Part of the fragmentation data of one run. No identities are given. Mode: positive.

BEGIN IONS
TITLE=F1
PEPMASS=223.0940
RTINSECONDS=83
95.0500 7
105.0369 7
115.9796 6
139.0303 5
147.0539 5
159.9746 7
160.9468 5
165.0501 5
166.1274 5
184.0783 5
201.7756 6
205.1197 8
219.0019 5
223.0960 100
END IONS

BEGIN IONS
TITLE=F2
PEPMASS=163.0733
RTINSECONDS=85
105.0330 30
106.0343 6
116.9241 6
119.0392 8
123.0807 4
130.0533 7
131.0482 7
163.0752 100
END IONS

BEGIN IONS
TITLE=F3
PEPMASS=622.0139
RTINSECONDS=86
149.0618 81
162.9676 81
209.0780 71
241.9487 64
280.1413 98
287.9453 83
294.9382 81
311.9435 74
325.1971 64
330.8753 86
342.8554 71
365.1272 90
392.1314 81
540.0101 100
END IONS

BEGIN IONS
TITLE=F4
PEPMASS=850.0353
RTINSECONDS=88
210.9608 4
245.9338 5
246.9165 4
299.9291 6
319.9342 7
378.7665 4
481.9789 4
484.0420 4
514.4929 4
622.9318 4
675.9897 11
807.9963 100
809.0147 18
810.0043 4
END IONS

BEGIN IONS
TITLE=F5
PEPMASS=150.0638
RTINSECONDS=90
81.0685 10
89.0572 20
95.0467 13
97.9893 11
104.0053 8
105.0331 100
110.0096 9
135.0715 9
136.9517 9
137.0564 16
147.0506 15
150.0603 68
END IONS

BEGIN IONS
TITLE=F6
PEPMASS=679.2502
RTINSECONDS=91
184.0681 3
245.9622 4
279.0574 4
337.1036 37
338.1125 14
365.1366 100
366.1401 20
367.1447 8
374.9900 4
538.6752 4
566.9288 3
597.9236 3
599.1498 4
END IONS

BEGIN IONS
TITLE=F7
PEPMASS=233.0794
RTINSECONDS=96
105.0349 5
136.9295 6
145.9430 6
153.0567 5
160.9925 5
176.1097 6
183.1094 5
188.0431 6
189.0430 5
189.9729 6
209.0704 18
215.0144 13
233.0762 100
END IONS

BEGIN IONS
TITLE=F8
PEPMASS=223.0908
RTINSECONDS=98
81.0681 5
105.0327 4
112.9534 5
115.0308 3
131.9741 4
144.9924 3
158.0543 3
170.0612 3
182.0609 4
198.0504 4
198.9563 3
200.0726 5
200.9706 3
223.0943 100
END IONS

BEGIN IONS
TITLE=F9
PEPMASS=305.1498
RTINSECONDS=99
105.0315 15
137.0626 9
150.9918 10
160.0621 9
173.0517 12
201.1100 9
217.0424 8
218.0804 9
234.1097 8
240.0470 8
247.0301 8
278.0285 10
303.1362 20
305.1537 100
END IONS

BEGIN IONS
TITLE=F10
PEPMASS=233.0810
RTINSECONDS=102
84.0446 65
105.0340 50
129.9721 54
145.1016 61
151.0026 70
163.0070 80
168.9526 46
178.9258 65
179.0104 100
187.0523 46
209.0567 72
214.1163 48
215.0136 61
225.0673 57
END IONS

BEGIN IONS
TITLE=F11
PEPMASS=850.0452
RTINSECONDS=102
175.9857 3
189.1348 4
245.9381 11
299.9196 4
319.9216 4
469.9643 6
512.7881 4
675.9946 9
677.0399 3
693.9858 3
808.0043 100
808.9878 9
809.0375 3
850.0464 23
END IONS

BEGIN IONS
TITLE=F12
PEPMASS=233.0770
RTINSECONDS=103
105.0306 10
125.0974 8
140.1020 5
147.0128 7
148.0654 6
159.1080 5
168.0458 9
211.0569 7
214.1066 5
215.0066 5
217.1057 7
223.0861 6
225.0648 6
233.0798 100
END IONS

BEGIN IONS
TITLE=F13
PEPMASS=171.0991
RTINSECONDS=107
99.0427 7
107.0527 9
116.9874 7
124.0879 8
130.0824 6
139.0412 9
142.0599 11
143.9945 6
148.0534 13
152.0413 9
152.0780 11
155.9718 9
156.0346 8
171.0971 100
END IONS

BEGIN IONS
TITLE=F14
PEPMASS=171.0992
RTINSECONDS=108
95.0865 9
101.0225 9
105.0686 8
107.0825 7
110.0747 8
119.0282 8
124.0792 6
142.0543 6
143.1107 6
147.0511 8
147.9541 7
147.9856 11
153.0870 7
171.1022 100
END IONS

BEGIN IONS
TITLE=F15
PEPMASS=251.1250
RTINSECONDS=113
77.0358 4
82.9803 4
121.0660 4
127.1087 4
130.0271 4
151.0952 4
191.0761 7
198.0460 4
220.9577 5
225.0223 4
228.1013 4
233.0017 4
233.1164 4
251.1281 100
END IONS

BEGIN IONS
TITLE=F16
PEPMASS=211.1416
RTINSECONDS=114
95.0489 7
105.0342 32
106.0346 8
123.0404 13
139.0752 9
149.0584 92
153.0961 13
156.0952 12
167.0702 8
177.1387 8
178.0644 8
186.9635 8
193.1293 36
211.1436 100
END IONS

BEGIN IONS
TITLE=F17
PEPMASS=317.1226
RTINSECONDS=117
102.0922 4
105.0316 8
149.0598 100
150.0616 18
167.0707 3
178.0607 4
182.0590 6
194.0568 5
197.0832 10
209.0821 8
227.0885 8
245.0527 3
251.0889 3
281.1003 6
END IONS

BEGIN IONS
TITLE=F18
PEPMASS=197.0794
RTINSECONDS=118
95.0463 6
105.0318 7
123.0787 9
125.0570 20
145.0340 6
151.0381 100
151.0708 11
152.0378 13
152.0645 7
153.0935 7
179.0670 27
179.0985 7
184.0671 15
197.0798 85
END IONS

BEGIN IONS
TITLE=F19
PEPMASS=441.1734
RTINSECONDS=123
82.0626 6
119.0626 6
120.0755 6
205.0800 6
254.1278 10
255.1190 7
285.1000 6
307.0377 8
315.1309 9
338.6705 7
369.1953 12
387.0144 7
411.0950 7
441.1722 100
END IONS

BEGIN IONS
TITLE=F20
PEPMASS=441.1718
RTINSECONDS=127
119.0739 9
165.0585 6
233.0741 9
247.0989 5
254.1182 8
259.0616 6
269.1260 10
279.1206 6
315.1346 29
316.1300 7
337.1019 6
414.2025 8
425.1733 11
441.1723 100
END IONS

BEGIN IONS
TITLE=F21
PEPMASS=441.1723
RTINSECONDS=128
197.0810 6
202.0503 6
203.1208 5
254.1156 7
296.0886 6
297.1183 5
311.1053 5
315.1336 28
376.2126 6
379.1368 5
438.6743 5
439.1313 7
439.2315 8
441.1755 100
END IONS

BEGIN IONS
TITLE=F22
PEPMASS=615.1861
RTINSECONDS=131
85.8952 5
195.1039 5
205.0835 5
221.0258 5
295.1367 6
301.0696 20
325.1916 6
327.1437 6
336.2105 6
337.1028 100
338.1056 19
462.1094 6
481.0714 5
526.8003 5
END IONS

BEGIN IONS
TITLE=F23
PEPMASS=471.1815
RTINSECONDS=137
157.1261 8
163.0588 9
167.0731 13
200.9291 10
209.0694 8
234.0856 25
235.0938 15
283.1602 12
285.0638 12
321.1168 9
323.1857 8
343.1555 10
469.1508 12
471.1867 100
END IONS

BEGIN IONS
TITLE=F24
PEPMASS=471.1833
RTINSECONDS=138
150.0465 8
234.0921 15
236.9749 7
261.1115 6
282.1885 6
284.1515 8
349.1173 6
365.1146 6
370.0999 6
459.1962 7
469.1236 6
469.1640 11
469.2498 7
471.1822 100
END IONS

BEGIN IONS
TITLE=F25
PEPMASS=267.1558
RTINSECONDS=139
83.0495 5
83.0844 5
99.0449 5
129.0531 5
131.0884 5
167.1043 5
189.0941 7
207.1014 8
209.1149 9
220.1727 7
238.0213 6
245.0754 6
249.1098 6
267.1579 100
END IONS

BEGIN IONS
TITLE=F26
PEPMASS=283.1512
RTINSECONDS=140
77.0111 3
106.0717 2
112.0900 2
143.0833 2
205.1125 2
215.0499 2
242.0241 3
264.1353 2
265.1381 5
266.1481 2
267.1740 2
276.0857 2
281.1378 12
283.1520 100
END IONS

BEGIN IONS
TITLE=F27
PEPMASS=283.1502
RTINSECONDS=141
83.0483 4
105.0430 3
125.0952 4
126.0577 3
171.1093 4
209.7590 3
211.1639 4
212.1280 5
215.0276 4
239.1318 4
243.0341 4
265.1431 27
281.1410 12
283.1519 100
END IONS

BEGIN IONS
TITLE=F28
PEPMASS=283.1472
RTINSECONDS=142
105.0351 9
124.1107 4
169.1090 4
197.0137 4
207.1359 3
247.1305 3
261.0680 7
262.1076 3
265.1432 10
266.1433 4
269.0907 4
281.1357 9
281.1939 4
283.1503 100
END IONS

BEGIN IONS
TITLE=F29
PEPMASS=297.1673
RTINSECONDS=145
97.0290 13
115.0766 9
159.0820 8
193.1353 8
209.1084 9
231.0588 10
241.0357 13
250.0797 9
250.1368 9
256.1278 8
267.0611 10
273.0687 8
284.0740 8
297.1692 100
END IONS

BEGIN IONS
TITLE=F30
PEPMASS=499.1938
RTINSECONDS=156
150.9631 9
151.0408 17
181.0461 7
185.0818 24
205.0849 12
207.1056 12
228.0383 9
232.1142 8
299.1233 8
345.1350 9
365.1360 8
496.2102 13
497.1743 11
499.1922 100
END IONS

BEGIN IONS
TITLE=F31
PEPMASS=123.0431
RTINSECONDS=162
77.0431 8
79.0527 51
104.9739 7
105.0098 6
105.0256 6
123.0434 100
END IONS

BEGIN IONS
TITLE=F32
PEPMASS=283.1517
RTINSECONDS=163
105.0345 9
112.0869 17
123.0414 100
124.0483 14
167.0716 14
179.0668 13
181.0489 55
205.1179 10
225.1086 24
237.0316 17
241.0818 9
280.0638 10
281.1459 13
283.1492 79
END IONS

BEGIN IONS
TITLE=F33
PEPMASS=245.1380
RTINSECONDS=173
95.0478 13
97.1014 10
108.0827 12
117.0677 17
125.0955 20
151.0734 13
189.1116 18
190.1152 14
198.1861 12
207.1450 13
209.1198 14
227.0518 10
227.1208 12
245.1398 100
END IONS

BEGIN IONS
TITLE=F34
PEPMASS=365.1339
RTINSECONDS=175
133.0773 3
134.1110 3
159.1188 4
173.0927 3
175.0655 3
176.1038 3
201.0109 3
231.1022 3
236.1374 4
255.8531 3
268.1159 3
302.0925 3
363.1386 4
365.1361 100
END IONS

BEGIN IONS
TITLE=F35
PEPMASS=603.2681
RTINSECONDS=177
209.0484 6
227.0587 18
245.0690 31
246.0727 4
263.0803 38
264.0832 3
415.1636 100
416.1672 23
433.1727 5
END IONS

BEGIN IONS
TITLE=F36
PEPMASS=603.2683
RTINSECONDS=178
209.0486 4
227.0592 16
245.0699 29
246.0739 3
263.0809 33
415.1641 100
416.1677 20
417.1649 4
433.1720 3
END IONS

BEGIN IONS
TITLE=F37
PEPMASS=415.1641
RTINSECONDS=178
149.0593 7
163.0394 29
165.0527 13
207.0699 8
209.0512 14
227.0568 51
245.0694 70
246.0747 7
263.0781 81
263.1293 8
264.0924 9
315.0765 8
358.1425 6
415.1633 100
END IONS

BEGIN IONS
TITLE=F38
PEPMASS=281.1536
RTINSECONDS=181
107.0484 100
121.0648 10
133.0632 70
147.0787 45
158.9956 13
177.0054 11
185.0463 11
187.1091 34
207.0361 12
225.0444 13
259.0883 9
268.0960 95
269.0972 10
281.1506 51
END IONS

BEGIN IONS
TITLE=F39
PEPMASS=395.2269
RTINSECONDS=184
89.0575 100
102.0666 20
133.0843 57
137.0662 14
144.0715 24
166.0889 41
167.0730 27
177.1108 35
188.1009 18
210.1163 27
273.1177 14
385.2475 14
393.1923 52
393.2386 15
END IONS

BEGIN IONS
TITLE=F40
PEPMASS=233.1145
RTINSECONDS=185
105.0337 5
106.0360 4
134.0620 4
137.0310 5
147.1211 5
168.9207 4
187.0657 4
189.1201 5
207.0557 5
209.0678 6
209.9380 5
215.0677 4
216.0176 4
233.1125 100
END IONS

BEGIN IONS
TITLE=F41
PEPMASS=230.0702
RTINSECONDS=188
105.0324 58
106.0373 7
145.0166 4
149.0588 19
150.0628 9
160.9899 8
163.0271 9
179.0018 15
181.0396 4
197.0115 22
207.0507 7
215.0219 29
225.0643 7
230.0704 100
END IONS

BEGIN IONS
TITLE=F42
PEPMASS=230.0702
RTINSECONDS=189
105.0325 60
106.0361 10
145.0162 6
149.0594 18
150.0626 17
160.9901 7
163.0281 4
179.0016 14
181.0353 6
197.0131 27
207.0546 8
215.0225 28
225.0638 4
230.0700 100
END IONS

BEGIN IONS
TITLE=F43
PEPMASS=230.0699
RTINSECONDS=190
95.0486 4
105.0329 64
106.0362 10
145.0137 5
149.0579 19
150.0625 21
160.9977 7
163.0317 7
179.0020 17
181.0387 5
197.0116 27
207.0519 14
215.0229 30
230.0702 100
END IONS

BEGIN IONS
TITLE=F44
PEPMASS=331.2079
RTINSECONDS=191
105.0329 4
149.0595 80
149.1283 2
150.0632 10
171.0618 3
197.0145 2
230.0682 6
237.0277 3
276.1312 2
293.2084 2
311.1227 3
329.1275 3
329.1940 13
331.2076 100
END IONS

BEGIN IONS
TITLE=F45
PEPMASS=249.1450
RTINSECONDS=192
97.1013 14
123.1196 13
125.0881 13
131.0853 18
132.0854 14
146.9768 12
163.1510 17
171.0939 13
172.8290 18
177.0896 17
180.0332 15
201.1046 13
225.1773 15
249.1461 100
END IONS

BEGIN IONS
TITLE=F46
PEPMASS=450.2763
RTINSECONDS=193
89.0576 100
102.0677 20
133.0849 81
155.0977 33
177.1137 76
179.0008 19
199.1279 17
215.0248 16
221.1341 15
233.0807 20
251.1592 14
283.0314 14
285.0639 14
448.2340 16
END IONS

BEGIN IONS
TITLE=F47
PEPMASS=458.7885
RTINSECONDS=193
89.0582 40
133.0850 31
144.0769 8
166.0875 12
177.0507 8
177.1129 21
188.1027 14
221.1403 11
233.0763 21
233.1140 13
251.1618 100
450.2677 12
456.2335 10
457.2312 12
END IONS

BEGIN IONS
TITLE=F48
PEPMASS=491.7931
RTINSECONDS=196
89.0584 100
133.0830 49
177.1140 25
210.1017 26
221.1330 26
232.1343 28
233.0770 34
254.1460 55
267.1561 32
281.1727 32
472.3176 26
480.8098 29
483.2785 64
483.7761 33
END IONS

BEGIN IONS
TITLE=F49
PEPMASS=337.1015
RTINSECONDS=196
138.0577 1
140.9605 1
151.0870 1
158.9960 1
180.1016 1
200.0698 1
219.0516 1
253.0424 1
268.0966 1
303.1354 2
304.1394 1
321.2142 1
335.1827 13
337.1042 100
END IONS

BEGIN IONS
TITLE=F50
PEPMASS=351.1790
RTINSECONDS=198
111.0790 7
139.0762 6
165.0540 6
209.0683 19
223.0649 8
235.0952 68
277.1095 14
293.1349 20
305.0960 8
307.1499 17
333.1614 9
333.2034 17
349.2016 12
351.1802 100
END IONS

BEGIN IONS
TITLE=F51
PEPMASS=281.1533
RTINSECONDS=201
99.0475 12
107.0484 100
123.0775 11
133.0650 81
147.0785 52
154.1265 11
161.0958 18
162.1013 13
166.0600 35
167.1013 13
187.1112 39
188.1116 14
219.1983 12
265.1406 18
END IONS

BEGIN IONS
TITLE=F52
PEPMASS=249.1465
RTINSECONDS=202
127.0764 2
136.9230 2
146.0553 1
151.1207 2
175.0035 2
191.0252 1
191.1048 3
196.0766 2
197.0119 1
209.0666 2
220.1024 1
229.1137 2
247.0969 2
249.1458 100
END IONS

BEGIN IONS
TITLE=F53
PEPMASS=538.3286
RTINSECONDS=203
80.0534 13
87.0455 22
89.0580 38
131.0739 19
133.0858 63
155.0998 17
163.0758 18
177.1128 100
199.1289 22
209.1175 13
221.1162 13
221.1414 16
535.2863 19
536.2657 14
END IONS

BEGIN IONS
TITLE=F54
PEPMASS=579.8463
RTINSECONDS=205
89.0575 59
133.0855 48
177.1171 38
188.1079 64
252.1424 27
267.1570 56
337.1116 54
365.1449 35
568.8578 26
571.3391 53
571.8386 48
572.3433 36
577.3226 32
579.8535 100
END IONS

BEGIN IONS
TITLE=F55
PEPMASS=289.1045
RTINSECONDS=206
109.0942 7
149.1279 12
150.1043 7
190.1384 7
209.1581 8
223.1884 8
227.0298 9
231.0620 11
248.2072 7
250.1683 7
254.1827 8
262.9469 7
287.1677 8
289.1070 100
END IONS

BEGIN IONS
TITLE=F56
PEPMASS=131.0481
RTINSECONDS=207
77.0362 5
86.0949 9
90.9007 6
103.0366 12
103.0532 12
104.0549 8
105.0402 6
115.0492 4
131.0477 100
END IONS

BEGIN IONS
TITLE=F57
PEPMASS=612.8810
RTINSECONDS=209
88.0496 36
89.0603 100
97.0286 66
133.0857 66
177.1079 76
210.1186 53
221.1393 55
249.1457 42
252.8640 46
265.1617 47
297.1617 39
305.1577 38
343.1963 38
365.1404 56
END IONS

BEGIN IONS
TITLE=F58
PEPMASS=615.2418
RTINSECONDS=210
133.0846 9
177.1102 20
221.1515 19
265.1541 14
283.1692 23
303.1257 17
305.1833 9
316.1125 14
337.1088 22
347.1534 10
365.1388 16
613.2588 13
613.3185 16
615.2454 100
END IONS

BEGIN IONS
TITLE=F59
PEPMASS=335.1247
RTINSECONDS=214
83.0136 11
107.0488 10
116.0529 10
136.1160 10
149.0583 100
150.0637 39
156.0329 11
260.0781 10
283.0815 10
286.0235 10
313.1009 10
317.2224 12
333.1671 18
333.2012 15
END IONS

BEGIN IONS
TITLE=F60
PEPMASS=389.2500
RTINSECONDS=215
83.0834 3
89.0590 3
149.0446 3
162.0931 3
197.0143 4
224.1372 3
226.1812 3
245.1134 3
247.0745 3
262.1095 3
285.0696 4
354.8613 3
369.2365 3
389.2515 100
END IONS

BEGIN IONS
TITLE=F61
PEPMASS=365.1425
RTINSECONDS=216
100.1126 16
123.0412 17
157.0832 14
179.1022 15
185.0871 15
195.1011 100
207.1128 15
212.1451 14
233.1735 18
265.0945 17
278.1412 26
349.1956 21
363.1788 38
363.2092 40
END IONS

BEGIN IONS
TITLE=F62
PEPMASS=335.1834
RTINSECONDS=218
99.0053 3
105.0328 3
125.0958 4
146.0897 3
149.0588 11
150.0605 16
186.0848 4
239.0641 4
241.1058 4
253.8378 3
261.1479 4
272.0505 3
330.0337 3
335.1826 100
END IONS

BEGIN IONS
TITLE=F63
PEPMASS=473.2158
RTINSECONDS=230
95.0496 11
147.0444 14
149.0546 11
159.0798 13
171.0844 13
177.0506 12
227.1267 11
233.0741 29
246.1092 11
261.1073 55
309.1505 100
310.1519 42
361.1321 12
473.2169 47
END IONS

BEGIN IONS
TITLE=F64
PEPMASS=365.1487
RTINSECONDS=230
179.1732 41
206.1492 56
231.1357 41
231.1726 52
249.1020 48
269.1134 47
308.8115 44
321.1274 45
321.1553 41
350.2368 48
357.2014 57
363.1802 79
363.2141 73
363.2683 100
END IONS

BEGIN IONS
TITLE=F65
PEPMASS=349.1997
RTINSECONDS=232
105.0354 15
125.0953 11
167.1066 11
209.1281 14
215.1115 15
217.0748 11
227.0915 14
250.1329 11
255.1798 13
297.1133 11
309.2141 12
313.0954 16
333.3115 15
349.1955 100
END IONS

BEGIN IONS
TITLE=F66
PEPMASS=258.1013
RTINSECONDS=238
105.0331 20
160.9901 13
163.0740 18
164.0773 17
179.0007 19
191.0590 6
197.0120 31
197.0834 18
206.0867 13
209.0640 5
215.0221 49
216.0248 6
240.1326 5
258.1016 100
END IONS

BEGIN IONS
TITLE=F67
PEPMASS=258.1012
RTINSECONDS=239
105.0330 21
117.0905 11
160.9900 14
163.0734 25
164.0784 20
179.0016 14
191.0578 7
197.0116 32
197.0847 24
206.0885 19
209.0688 6
215.0229 52
240.1280 5
258.1016 100
END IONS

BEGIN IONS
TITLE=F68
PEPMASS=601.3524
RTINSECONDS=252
107.0479 36
133.0641 3
147.0786 5
189.1267 15
283.1687 100
284.1729 22
END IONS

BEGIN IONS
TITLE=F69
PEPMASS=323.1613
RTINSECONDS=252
107.0482 20
169.8432 3
170.0668 5
171.0751 6
189.0785 7
215.0193 5
230.1640 5
237.0792 4
243.0626 4
251.0936 4
261.1461 4
267.0909 4
321.2050 5
323.1609 100
END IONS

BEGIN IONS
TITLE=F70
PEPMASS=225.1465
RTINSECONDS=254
99.0412 6
99.0785 6
139.1140 5
140.0582 7
153.0955 7
160.0678 6
164.1130 6
166.0537 6
188.2089 7
189.1637 7
191.0796 6
203.1100 11
207.1308 6
225.1474 100
END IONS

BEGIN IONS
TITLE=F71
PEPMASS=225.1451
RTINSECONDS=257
96.0883 6
122.1094 5
181.0778 9
184.0965 7
189.0329 6
193.0981 10
194.1073 11
201.1107 12
206.1152 6
207.1418 12
209.1357 6
210.0066 6
211.1114 10
225.1463 100
END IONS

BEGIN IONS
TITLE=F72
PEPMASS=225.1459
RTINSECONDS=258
109.0998 9
143.1057 12
149.0609 7
165.1358 7
172.9535 7
181.0425 7
184.0945 13
193.0908 7
202.1009 9
207.0293 10
207.1364 23
208.0334 8
217.0760 9
225.1472 100
END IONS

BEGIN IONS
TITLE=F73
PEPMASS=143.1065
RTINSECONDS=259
85.0648 16
91.0426 9
92.0583 5
95.0498 7
97.1018 20
98.1043 10
105.0283 6
107.0421 6
107.0716 7
125.0950 19
131.9639 6
143.1044 100
END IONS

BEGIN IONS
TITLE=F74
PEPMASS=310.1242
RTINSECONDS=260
95.0859 4
100.0205 41
116.0160 23
118.0306 39
139.0761 4
166.9563 100
184.9659 6
197.9947 5
223.0173 25
254.0632 19
275.2031 5
279.0754 5
293.2108 10
310.1215 30
END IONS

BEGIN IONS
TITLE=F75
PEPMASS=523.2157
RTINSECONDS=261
159.1154 13
201.1247 18
238.1775 12
251.1669 20
387.2035 12
403.1744 12
463.1901 34
487.2204 16
498.4722 19
507.4918 31
520.2952 19
521.2945 24
521.3395 46
523.2150 100
END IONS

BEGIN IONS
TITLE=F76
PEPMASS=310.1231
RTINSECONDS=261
82.9867 10
99.0431 7
100.0198 47
116.0142 49
118.0320 32
166.9562 100
184.9691 15
197.9992 19
223.0182 39
235.0883 7
254.0615 9
255.0654 7
293.2128 8
310.1248 51
END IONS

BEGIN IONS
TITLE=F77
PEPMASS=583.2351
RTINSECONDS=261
128.0598 17
143.0872 15
144.0890 9
201.1293 19
267.1547 14
337.1024 11
383.0948 8
437.0956 8
463.1933 10
523.2177 31
580.3029 10
580.3602 10
581.3603 32
583.2410 100
END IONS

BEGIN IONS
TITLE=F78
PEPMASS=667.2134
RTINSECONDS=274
199.1423 10
228.1458 10
287.1658 13
335.2249 15
335.2751 10
337.1040 100
338.1093 17
339.1141 9
353.0581 10
353.0984 95
354.1087 22
549.2304 15
609.2433 14
664.3584 9
END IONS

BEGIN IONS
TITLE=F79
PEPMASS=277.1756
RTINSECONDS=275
111.1157 72
137.0947 61
145.1003 87
147.1116 48
176.9410 48
179.1476 72
235.0891 56
245.9198 50
256.1051 52
259.1255 63
259.1616 100
267.0627 57
269.1573 59
275.2451 56
END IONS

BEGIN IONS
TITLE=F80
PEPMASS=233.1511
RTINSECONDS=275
105.0332 14
119.0840 13
135.1166 8
151.0249 8
171.0800 9
182.0041 9
182.0411 7
189.1059 12
191.1029 8
197.8389 16
207.0574 9
209.0550 24
213.0981 9
233.1492 100
END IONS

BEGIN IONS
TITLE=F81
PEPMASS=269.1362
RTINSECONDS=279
79.0533 6
81.0718 14
105.0680 10
108.0887 12
115.0721 9
121.1056 9
133.1024 8
177.0795 7
249.8122 8
252.2059 23
253.1754 8
257.2687 11
261.1070 8
269.1327 100
END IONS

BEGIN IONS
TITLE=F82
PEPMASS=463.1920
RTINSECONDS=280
176.1158 8
187.0790 6
206.1193 6
233.0696 9
247.1345 7
249.1197 6
293.2752 6
332.6882 7
344.2439 6
369.2073 6
443.2671 8
461.2115 13
461.2919 18
463.1932 100
END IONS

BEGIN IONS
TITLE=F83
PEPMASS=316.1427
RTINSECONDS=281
105.0331 11
149.0592 100
150.0631 14
180.1024 5
END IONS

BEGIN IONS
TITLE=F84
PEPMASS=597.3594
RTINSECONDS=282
180.0768 9
180.1019 100
181.1041 22
269.1339 14
303.1678 41
304.1728 28
305.1867 39
306.1833 7
345.1852 7
349.1969 16
353.2042 6
353.2266 8
595.3450 23
597.3651 21
END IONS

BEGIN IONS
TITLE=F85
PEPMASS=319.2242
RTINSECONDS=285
120.0798 7
133.0955 9
172.9556 10
193.0374 7
219.0963 23
232.1841 10
251.2527 7
258.9437 10
298.1359 12
310.6791 7
317.1306 7
317.1757 24
317.2641 12
319.2232 100
END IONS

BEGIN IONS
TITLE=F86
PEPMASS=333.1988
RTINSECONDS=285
97.0999 3
105.0325 11
149.0582 100
150.0616 8
151.0695 4
331.1873 5
331.2039 4
333.2032 17
END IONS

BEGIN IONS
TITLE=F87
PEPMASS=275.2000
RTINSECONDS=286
107.0437 76
109.0926 73
111.1096 56
147.1167 73
171.0310 60
203.1217 100
221.1727 69
226.8179 67
233.1867 69
234.2170 62
240.2042 60
256.2668 80
258.2113 71
259.2006 58
END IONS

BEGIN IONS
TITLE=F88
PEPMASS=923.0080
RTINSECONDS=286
245.9368 7
247.9327 16
319.9335 8
321.9302 16
433.9440 8
453.9484 7
545.9585 8
565.9644 27
566.9525 8
657.9734 8
677.9789 47
789.9903 66
790.9941 10
923.0128 100
END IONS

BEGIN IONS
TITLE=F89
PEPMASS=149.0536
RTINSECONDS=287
77.0379 12
93.0674 10
95.0475 11
96.0920 9
105.0322 100
121.0264 12
130.0821 8
131.0484 13
131.0820 7
133.0287 8
END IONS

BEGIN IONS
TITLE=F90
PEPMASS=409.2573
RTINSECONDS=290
81.0680 11
107.0782 10
173.9911 10
205.1616 12
253.1493 11
299.1589 12
361.0711 10
375.2552 11
376.2543 11
393.2242 10
407.1612 12
407.2083 10
407.2438 42
409.2567 100
END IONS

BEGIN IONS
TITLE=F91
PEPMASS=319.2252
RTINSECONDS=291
105.0338 12
107.0701 9
122.0608 9
125.0939 14
136.9314 9
139.1096 9
150.0595 11
180.1533 16
259.1669 9
264.2460 12
297.1586 15
308.1928 9
317.1699 36
319.2236 100
END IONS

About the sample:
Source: Homo sapiens
Instrument: maXis
Run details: material: feces
Project: Danone fermentation study
